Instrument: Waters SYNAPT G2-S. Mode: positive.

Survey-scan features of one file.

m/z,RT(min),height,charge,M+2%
207.101,7.37,4.9e2,-,-
199.024,7.37,4.8e2,-,-
287.100,7.37,4.5e2,-,-
317.173,7.37,3.7e2,-,-
143.982,7.37,3.3e2,-,-
339.156,7.37,3.3e2,-,-
221.163,7.37,2.6e2,-,-
291.156,7.45,5.6e2,-,-
507.254,7.45,4.5e2,-,-
184.887,7.45,4.4e2,-,-
299.124,7.45,4.1e2,-,-
414.272,7.45,4.0e2,-,-
217.159,7.45,3.9e2,-,-
523.250,7.51,7.9e2,-,-
361.200,7.51,7.4e2,-,-
203.144,7.51,5.5e2,-,-
197.917,7.51,2.4e2,-,-
493.278,7.58,1.7e3,1,-
272.295,7.58,1.2e3,-,-
345.200,7.58,3.6e2,-,-
433.183,7.58,3.5e2,-,-
497.271,7.58,2.5e2,-,-
179.108,7.58,1.9e2,-,-
387.139,7.58,1.7e2,-,-
141.069,7.64,2.8e2,-,-
423.236,7.64,2.5e2,-,-
116.971,7.64,1.8e2,-,-
350.254,7.70,2.0e3,-,-
343.189,7.70,5.2e2,-,-
352.252,7.70,2.6e2,-,-
351.255,7.78,9.9e2,-,-
371.165,7.78,9.1e2,-,-
421.219,7.78,8.1e2,-,-
293.174,7.78,7.0e2,-,-
263.161,7.78,2.9e2,-,-
271.170,7.78,2.4e2,-,-
219.172,7.78,2.2e2,-,-
275.164,7.78,1.4e2,-,-
293.171,7.83,7.0e2,-,-
145.107,7.83,2.5e2,-,-
329.209,7.91,1.8e3,-,-
251.163,7.91,6.5e2,-,-
311.219,7.91,3.4e2,-,-
158.965,7.91,3.1e2,-,-
133.976,7.91,2.7e2,-,-
100.014,7.91,1.9e2,-,-
118.969,7.91,1.8e2,-,-
115.965,7.97,1.9e3,-,-
249.184,7.97,1.3e3,-,-
245.152,7.97,6.3e2,-,-
353.211,7.97,4.9e2,-,-
273.166,7.97,3.9e2,-,-
186.186,7.97,3.4e2,-,-
132.056,7.97,3.0e2,-,-
178.123,7.97,2.8e2,-,-
158.098,7.97,2.4e2,-,-
105.955,7.97,2.0e2,-,-
449.202,7.97,1.7e2,-,-
305.208,7.97,1.6e2,-,-
174.129,8.05,1.1e3,-,-
345.204,8.05,8.9e2,-,-
259.167,8.05,6.1e2,-,-
293.209,8.05,4.8e2,-,-
325.197,8.05,3.4e2,-,-
327.192,8.05,3.2e2,-,-
105.034,8.05,2.7e2,-,-
153.067,8.05,2.0e2,-,-
145.101,8.05,2.0e2,-,-
256.300,8.10,1.1e3,-,-
351.215,8.10,6.9e2,-,-
102.955,8.10,4.4e2,-,-
331.189,8.10,3.8e2,-,-
287.101,8.10,3.4e2,-,-
123.093,8.10,3.3e2,-,-
110.072,8.10,2.0e2,-,-
333.203,8.10,1.6e2,-,-
436.344,8.16,1.0e3,-,-
103.076,8.16,9.4e2,-,-
317.121,8.16,4.5e2,-,-
295.227,8.16,2.8e2,-,-
367.245,8.24,1.1e3,-,-
117.960,8.24,9.1e2,-,-
174.090,8.24,4.3e2,-,-
233.077,8.24,4.1e2,-,-
157.085,8.24,3.3e2,-,-
134.069,8.24,2.7e2,-,-
137.965,8.24,1.7e2,-,-
100.958,8.30,2.0e3,-,-
271.189,8.30,1.2e3,-,-
226.159,8.30,2.6e2,-,-
167.057,8.30,2.5e2,-,-
215.091,8.30,2.2e2,-,-
150.102,8.30,2.0e2,-,-
136.049,8.30,2.0e2,-,-
125.071,8.30,1.9e2,-,-
304.300,8.38,1.4e3,-,-
321.204,8.38,8.3e2,-,-
393.224,8.38,5.6e2,-,-
143.960,8.38,4.2e2,-,-
285.130,8.38,2.6e2,-,-
